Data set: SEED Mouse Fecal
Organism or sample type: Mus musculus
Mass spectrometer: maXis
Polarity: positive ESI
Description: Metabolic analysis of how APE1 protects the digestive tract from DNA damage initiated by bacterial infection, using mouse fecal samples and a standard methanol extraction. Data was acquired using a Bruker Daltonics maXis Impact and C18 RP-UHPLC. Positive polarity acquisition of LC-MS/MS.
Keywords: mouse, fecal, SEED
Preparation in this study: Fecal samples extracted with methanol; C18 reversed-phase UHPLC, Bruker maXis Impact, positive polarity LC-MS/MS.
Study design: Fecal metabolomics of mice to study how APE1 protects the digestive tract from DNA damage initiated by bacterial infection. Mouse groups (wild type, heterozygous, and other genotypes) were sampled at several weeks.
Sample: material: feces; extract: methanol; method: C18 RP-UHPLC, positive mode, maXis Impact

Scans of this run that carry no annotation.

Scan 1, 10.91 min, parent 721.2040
685.4927 1
685.7458 1
707.7600 1
708.0107 1
718.5172 2
718.7675 3
719.0177 3
719.2687 2
719.5200 1
721.2037 100

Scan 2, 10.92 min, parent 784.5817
735.5448 3
735.8802 4
736.2159 3
736.5504 1
764.8995 1
765.2336 1
766.0491 1
766.3010 1
766.5532 1
784.5815 100

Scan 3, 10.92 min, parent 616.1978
123.0487 2
158.9722 1
193.0935 1
237.1246 1
295.1702 1
313.1873 1
329.1765 1
613.5905 13
614.5919 6
616.1978 100

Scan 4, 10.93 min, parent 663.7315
627.2052 2
648.9669 3
649.2202 3
649.4709 2
652.4723 1
660.2255 6
660.4763 6
660.7281 4
660.9826 2
663.7304 100

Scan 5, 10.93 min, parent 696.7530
380.2697 8
389.2746 6
409.2921 10
438.3145 14
447.3222 7
467.3380 10
496.3600 10
525.3825 7
663.7320 8
696.7527 100

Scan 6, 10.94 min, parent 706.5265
674.7379 1
685.9959 1
686.2476 1
686.8433 1
687.1780 1
687.5107 1
706.5264 100

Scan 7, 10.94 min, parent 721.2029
685.7431 1
707.7623 1
718.5143 1
718.7662 2
719.0175 2
719.2676 1
719.5179 1
721.2028 100

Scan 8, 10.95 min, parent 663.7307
123.0495 1
627.1989 1
648.9652 1
649.2197 2
649.4687 1
652.4764 1
660.2246 3
660.4772 3
660.7231 2
663.7299 100

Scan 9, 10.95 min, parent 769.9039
720.8683 3
721.2016 6
721.5380 4
721.8717 2
750.5555 2
755.5423 2
766.2990 4
766.5512 4
766.8005 3
769.9040 100

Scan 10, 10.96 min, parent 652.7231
616.1954 1
616.4543 1
637.9612 2
638.2100 2
638.4589 2
649.2187 6
649.4702 6
649.7178 5
649.9705 2
652.7227 100

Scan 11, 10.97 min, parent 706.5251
685.9942 1
706.5247 100

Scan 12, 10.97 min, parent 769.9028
720.8669 2
721.2016 4
721.5358 3
721.8685 1
755.2924 1
755.5433 1
766.2988 3
766.5502 3
766.7996 2
769.9025 100

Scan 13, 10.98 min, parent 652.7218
123.0480 1
637.9587 1
638.2053 2
638.4625 1
648.9651 1
649.2161 2
649.4695 3
649.7196 2
649.9648 1
652.7210 100

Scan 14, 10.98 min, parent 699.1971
409.2903 22
438.3129 24
467.3359 23
496.3586 22
685.7444 17
696.5003 64
696.7504 100
697.0011 83
697.2518 48
697.5036 23

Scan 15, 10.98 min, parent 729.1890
685.4772 31
686.4807 16
687.4842 4
706.1906 91
706.5248 100
706.8596 70
707.1935 33
707.5273 14
707.8611 4

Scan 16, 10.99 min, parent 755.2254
706.1906 6
706.5238 10
706.8591 8
707.1932 4
707.5286 2
735.5426 4
735.8776 3
736.2100 2
736.5435 1
755.2252 100

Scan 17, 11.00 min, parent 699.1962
380.2668 21
409.2898 27
438.3125 32
467.3351 30
496.3577 23
696.4992 63
696.7496 100
697.0003 83
697.2508 47
697.5002 21

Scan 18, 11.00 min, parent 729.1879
685.4758 20
686.4803 11
706.1891 87
706.5238 100
706.8588 67
707.1929 31
707.5272 12
707.8625 4
725.8729 4
726.2045 3

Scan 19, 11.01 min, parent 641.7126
123.0476 1
605.4337 1
626.9515 1
627.2027 1
627.4599 1
638.2095 3
638.4591 2
638.7106 2
638.9620 1
641.7137 100

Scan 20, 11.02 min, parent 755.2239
706.1876 4
706.5226 7
706.8565 5
707.1918 2
707.5235 1
722.2678 1
722.5194 1
735.5408 1
735.8755 1
755.2235 100

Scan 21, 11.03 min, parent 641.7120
123.0474 2
137.0647 1
197.0891 1
209.0900 1
626.9472 1
638.2016 1
638.4587 1
638.7039 1
639.4395 1
641.7115 100

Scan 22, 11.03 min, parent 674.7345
641.4605 2
641.7117 3
641.9637 3
642.2114 1
663.4771 4
663.7305 2
663.9810 1
671.6328 1
672.6375 1
674.7334 100

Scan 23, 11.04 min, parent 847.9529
769.9014 1
784.2392 1
784.5745 1
798.9146 2
799.2529 4
799.5874 3
799.9196 2
828.2693 1
828.6061 1
847.9531 100

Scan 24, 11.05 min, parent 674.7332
123.0474 1
641.4622 3
641.7123 4
641.9653 3
642.2124 2
663.4751 4
663.7255 2
671.6392 1
672.6405 1
674.7333 100

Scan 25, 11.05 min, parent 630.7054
123.0482 1
137.0634 1
226.9646 2
311.1648 1
329.1742 1
616.1984 1
627.1980 2
627.4493 3
627.7000 2
630.7043 100

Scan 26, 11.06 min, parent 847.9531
755.2217 1
769.5639 1
769.8990 1
770.2343 1
784.5746 1
798.9182 1
799.2530 2
799.5862 2
799.9194 1
847.9526 100

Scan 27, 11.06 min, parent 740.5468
720.8646 9
721.1987 9
721.5329 5
721.8700 2
722.0159 5
722.2666 8
722.5173 6
722.7683 3
723.0195 2
740.5470 100

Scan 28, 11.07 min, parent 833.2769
755.2241 1
769.8995 1
784.2409 3
784.5757 4
784.9083 4
785.2434 2
785.5788 1
813.5917 1
813.9293 1
833.2766 100

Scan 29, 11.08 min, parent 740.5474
720.8640 4
721.1986 4
721.5336 2
721.8687 1
722.0164 4
722.2661 6
722.5186 4
722.7688 2
723.0184 1
740.5467 100

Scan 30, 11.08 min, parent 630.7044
123.0472 1
137.0636 1
181.0937 1
197.0903 1
226.9636 1
255.1330 1
329.1758 1
627.2009 1
627.4518 1
630.7047 100
